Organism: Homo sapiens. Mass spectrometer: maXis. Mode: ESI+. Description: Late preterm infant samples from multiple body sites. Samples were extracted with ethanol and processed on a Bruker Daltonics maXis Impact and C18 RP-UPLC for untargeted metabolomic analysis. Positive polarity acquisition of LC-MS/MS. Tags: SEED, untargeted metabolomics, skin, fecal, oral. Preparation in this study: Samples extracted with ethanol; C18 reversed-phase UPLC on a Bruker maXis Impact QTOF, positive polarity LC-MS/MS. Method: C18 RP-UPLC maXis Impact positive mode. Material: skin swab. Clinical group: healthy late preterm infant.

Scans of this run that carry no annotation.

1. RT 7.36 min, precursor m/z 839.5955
main peaks (over 25%): 839.596
other peaks (up to 25%): 836.647; 89.064

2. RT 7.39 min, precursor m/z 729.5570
main peaks (over 25%): 177.117; 133.090; 89.063
other peaks (up to 25%): 663.485; 315.297; 221.146; 183.217; 134.095; 127.152; 117.094

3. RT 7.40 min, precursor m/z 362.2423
main peaks (over 25%): 362.242
other peaks (up to 25%): 340.229; 277.102; 271.138; 251.083; 233.075; 207.059; 183.083; 163.033; 161.068

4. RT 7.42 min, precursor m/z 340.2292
main peaks (over 25%): 340.229
other peaks (up to 25%): 321.134; 318.216; 277.102; 251.087; 249.127; 233.080; 207.059; 163.081; 105.037

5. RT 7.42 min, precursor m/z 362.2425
main peaks (over 25%): 362.242
other peaks (up to 25%): 340.730; 340.225; 321.134; 277.103; 251.089; 233.076; 207.061; 163.034; 161.071

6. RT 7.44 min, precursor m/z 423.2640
main peaks (over 25%): 180.995; 162.984; 152.999
other peaks (up to 25%): 311.134; 255.071; 237.060; 199.006; 181.998; 134.988; 89.063

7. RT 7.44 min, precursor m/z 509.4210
main peaks (over 25%): 296.203; 177.118; 133.090; 89.063
other peaks (up to 25%): 507.334; 327.214; 296.706; 117.095; 85.105; 71.090

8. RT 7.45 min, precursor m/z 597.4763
main peaks (over 25%): 177.117; 133.090; 89.063
other peaks (up to 25%): 415.265; 384.760; 384.258; 183.216; 134.095; 127.154; 85.104

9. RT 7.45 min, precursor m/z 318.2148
main peaks (over 25%): 318.215; 251.087; 207.060; 149.063
other peaks (up to 25%): 277.107; 233.075; 181.044; 161.071; 150.067; 105.037

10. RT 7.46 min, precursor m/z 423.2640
main peaks (over 25%): 180.995; 162.984; 152.999
other peaks (up to 25%): 237.060; 199.007; 181.999; 171.010; 163.987; 154.003; 134.988

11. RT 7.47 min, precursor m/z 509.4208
main peaks (over 25%): 507.325; 296.202; 177.117; 133.090; 89.063
other peaks (up to 25%): 441.171; 327.213; 296.703; 183.214; 85.104

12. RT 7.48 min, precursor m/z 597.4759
main peaks (over 25%): 384.255; 177.117; 133.089; 89.063
other peaks (up to 25%): 595.272; 548.372; 384.757; 183.218; 111.121; 85.104

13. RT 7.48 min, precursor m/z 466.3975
main peaks (over 25%): 252.172; 180.995; 177.117; 133.090; 89.063
other peaks (up to 25%): 283.183; 199.003; 162.982; 85.103; 71.089

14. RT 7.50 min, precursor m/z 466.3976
main peaks (over 25%): 180.995; 177.116; 133.090; 89.063
other peaks (up to 25%): 283.187; 252.174; 199.009; 195.132; 85.105; 71.090

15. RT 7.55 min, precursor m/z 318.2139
main peaks (over 25%): 318.214; 251.085; 207.059; 150.069; 149.063
other peaks (up to 25%): 296.199; 277.103; 227.110; 205.096; 161.070

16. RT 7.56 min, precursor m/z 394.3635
main peaks (over 25%): 377.342; 195.127; 133.090; 89.062
other peaks (up to 25%): 295.076; 177.118; 159.122; 85.104

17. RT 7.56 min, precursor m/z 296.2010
main peaks (over 25%): 296.200; 277.105; 251.087; 233.076; 207.059; 183.085
other peaks (up to 25%): 274.182; 205.096; 163.031; 161.070

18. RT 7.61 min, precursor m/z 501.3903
main peaks (over 25%): 501.390
other peaks (up to 25%): 499.379; 499.333; 459.315; 443.349; 433.296; 433.206; 415.194; 309.177; 274.183

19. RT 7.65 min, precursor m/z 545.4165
main peaks (over 25%): 545.417
other peaks (up to 25%): 543.403; 543.368; 488.382; 487.375; 337.116; 318.214; 227.130; 171.105; 105.038

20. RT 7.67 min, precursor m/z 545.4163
main peaks (over 25%): 545.416
other peaks (up to 25%): 543.398; 543.360; 503.339; 487.376; 342.344; 337.116; 227.134; 135.121; 89.063

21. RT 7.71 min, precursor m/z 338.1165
main peaks (over 25%): 338.117; 251.091

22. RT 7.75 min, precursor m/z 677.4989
main peaks (over 25%): 677.499; 365.146
other peaks (up to 25%): 675.475; 632.410; 631.405; 367.148; 366.148; 338.115; 337.113; 243.102

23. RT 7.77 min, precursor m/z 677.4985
main peaks (over 25%): 677.499; 365.145
other peaks (up to 25%): 675.464; 675.409; 631.405; 366.150; 339.122; 338.119; 337.112; 163.079

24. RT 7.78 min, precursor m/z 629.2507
main peaks (over 25%): 629.250; 409.135; 261.115
other peaks (up to 25%): 627.433; 611.483; 507.210; 410.138; 177.116; 133.090; 89.062

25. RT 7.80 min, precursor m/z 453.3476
main peaks (over 25%): 453.351; 451.277; 435.335; 247.177; 233.156; 229.164; 215.152; 205.163
other peaks (up to 25%): 133.102; 125.063

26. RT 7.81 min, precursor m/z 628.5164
main peaks (over 25%): 628.513; 625.432; 507.210; 409.135; 337.116; 261.116; 221.139; 177.119; 133.091; 89.063

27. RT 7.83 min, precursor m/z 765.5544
main peaks (over 25%): 765.553; 451.278
other peaks (up to 25%): 763.492; 762.551; 762.502; 453.289; 452.281; 449.267; 338.116; 337.111

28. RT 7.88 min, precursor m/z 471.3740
main peaks (over 25%): 471.377
other peaks (up to 25%): 469.358; 454.346; 453.345; 425.352; 383.337; 189.120

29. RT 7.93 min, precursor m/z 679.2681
main peaks (over 25%): 677.496; 365.145; 337.112
other peaks (up to 25%): 677.351; 677.257; 676.458; 367.154; 366.148; 338.117; 243.102

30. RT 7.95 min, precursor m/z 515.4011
main peaks (over 25%): 515.404
other peaks (up to 25%): 513.372

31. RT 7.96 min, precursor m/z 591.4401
main peaks (over 25%): 589.443; 412.376; 411.372
other peaks (up to 25%): 591.446; 429.384; 413.381; 411.301; 393.359; 317.180; 81.074

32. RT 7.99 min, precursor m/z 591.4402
main peaks (over 25%): 589.441; 412.376; 411.371
other peaks (up to 25%): 591.444; 430.389; 429.381; 413.379; 393.362; 289.255; 147.121

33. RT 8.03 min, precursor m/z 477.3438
main peaks (over 25%): 477.344
other peaks (up to 25%): 475.319; 208.638; 83.087

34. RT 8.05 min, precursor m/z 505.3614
main peaks (over 25%): 505.362; 503.392; 502.391
other peaks (up to 25%): 377.197; 337.169

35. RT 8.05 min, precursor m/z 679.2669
main peaks (over 25%): 677.496; 366.149; 365.144; 337.112
other peaks (up to 25%): 677.352; 367.151; 339.124; 338.116

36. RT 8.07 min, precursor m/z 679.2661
main peaks (over 25%): 677.496; 366.146; 365.145; 337.112
other peaks (up to 25%): 677.421; 676.431; 514.421; 367.155; 339.118; 338.117

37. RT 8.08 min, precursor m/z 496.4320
main peaks (over 25%): 494.578; 494.347; 493.342; 441.217
other peaks (up to 25%): 439.198; 385.149; 365.199; 283.177; 133.087; 89.063

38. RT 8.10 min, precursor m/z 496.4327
main peaks (over 25%): 494.580; 494.341; 493.341; 441.219
other peaks (up to 25%): 439.202; 385.157; 366.211; 121.104

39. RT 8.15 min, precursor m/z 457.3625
main peaks (over 25%): 457.361
other peaks (up to 25%): 455.364; 439.367; 438.356; 437.352; 422.356; 421.357; 419.343; 159.120; 149.137

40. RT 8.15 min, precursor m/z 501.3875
main peaks (over 25%): 501.387
other peaks (up to 25%): 499.378; 498.286

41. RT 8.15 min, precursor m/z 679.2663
main peaks (over 25%): 365.144; 337.112
other peaks (up to 25%): 677.483; 677.435; 676.467; 367.153; 366.147; 339.123; 338.113; 243.104

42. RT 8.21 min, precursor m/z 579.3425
main peaks (over 25%): 263.000; 235.005; 180.994
other peaks (up to 25%): 319.065; 264.005; 244.989; 237.058; 219.009; 199.005; 162.984

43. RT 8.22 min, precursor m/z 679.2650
main peaks (over 25%): 365.144; 337.112
other peaks (up to 25%): 677.485; 676.449; 367.154; 366.147; 338.115; 337.062

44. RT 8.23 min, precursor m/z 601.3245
main peaks (over 25%): 601.325; 315.104
other peaks (up to 25%): 546.264; 545.260; 527.249; 499.254; 471.186; 316.106; 259.040; 179.072

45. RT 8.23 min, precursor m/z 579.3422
main peaks (over 25%): 263.000; 235.005; 180.993
other peaks (up to 25%): 449.207; 319.064; 264.004; 244.990; 219.010; 216.994; 199.005

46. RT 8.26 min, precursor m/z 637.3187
main peaks (over 25%): 637.319; 582.259; 581.255; 525.191; 393.094
other peaks (up to 25%): 583.260; 526.195; 469.127; 394.099; 337.031

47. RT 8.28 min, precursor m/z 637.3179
main peaks (over 25%): 637.320; 582.259; 581.256; 525.192; 393.095; 337.031
other peaks (up to 25%): 583.263; 526.196; 469.128; 147.119

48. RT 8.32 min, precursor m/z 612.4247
main peaks (over 25%): 612.426
other peaks (up to 25%): 609.431; 393.366; 337.112; 317.183; 315.105; 283.270; 179.066

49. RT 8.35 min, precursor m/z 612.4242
main peaks (over 25%): 612.425
other peaks (up to 25%): 610.339; 609.864; 609.408; 609.338; 561.243; 417.226; 315.104; 295.237; 269.138

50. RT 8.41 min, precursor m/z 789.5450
main peaks (over 25%): 789.548
other peaks (up to 25%): 787.559; 785.558; 475.327; 445.240; 365.142; 337.109; 184.078

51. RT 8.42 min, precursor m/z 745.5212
main peaks (over 25%): 745.522
other peaks (up to 25%): 743.472; 337.109; 309.292

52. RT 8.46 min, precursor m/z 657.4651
main peaks (over 25%): 657.466
other peaks (up to 25%): 655.466; 338.116

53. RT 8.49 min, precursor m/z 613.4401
main peaks (over 25%): 613.440
other peaks (up to 25%): 611.918; 611.419; 505.296; 459.283; 317.181

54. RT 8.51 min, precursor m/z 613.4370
main peaks (over 25%): 613.439; 611.417
other peaks (up to 25%): 611.916; 611.344; 505.291; 459.283; 427.363; 319.263; 310.290; 195.107

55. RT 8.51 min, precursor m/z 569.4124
main peaks (over 25%): 569.413
other peaks (up to 25%): 567.867; 567.382; 369.361; 368.356; 368.315; 95.090

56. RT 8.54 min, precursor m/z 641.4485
main peaks (over 25%): 641.445
other peaks (up to 25%): 639.433; 639.394; 325.200; 227.125

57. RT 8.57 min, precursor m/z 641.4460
main peaks (over 25%): 641.445
other peaks (up to 25%): 639.434; 638.420; 389.261; 365.143; 337.111; 325.200; 305.167; 283.271

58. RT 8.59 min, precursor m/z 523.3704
main peaks (over 25%): 523.370; 521.352
other peaks (up to 25%): 267.120; 211.098

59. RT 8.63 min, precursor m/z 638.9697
main peaks (over 25%): 637.433; 637.383; 635.470

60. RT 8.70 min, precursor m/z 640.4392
main peaks (over 25%): 640.437
other peaks (up to 25%): 638.508; 638.430; 637.511; 637.435; 337.109; 325.208; 305.160
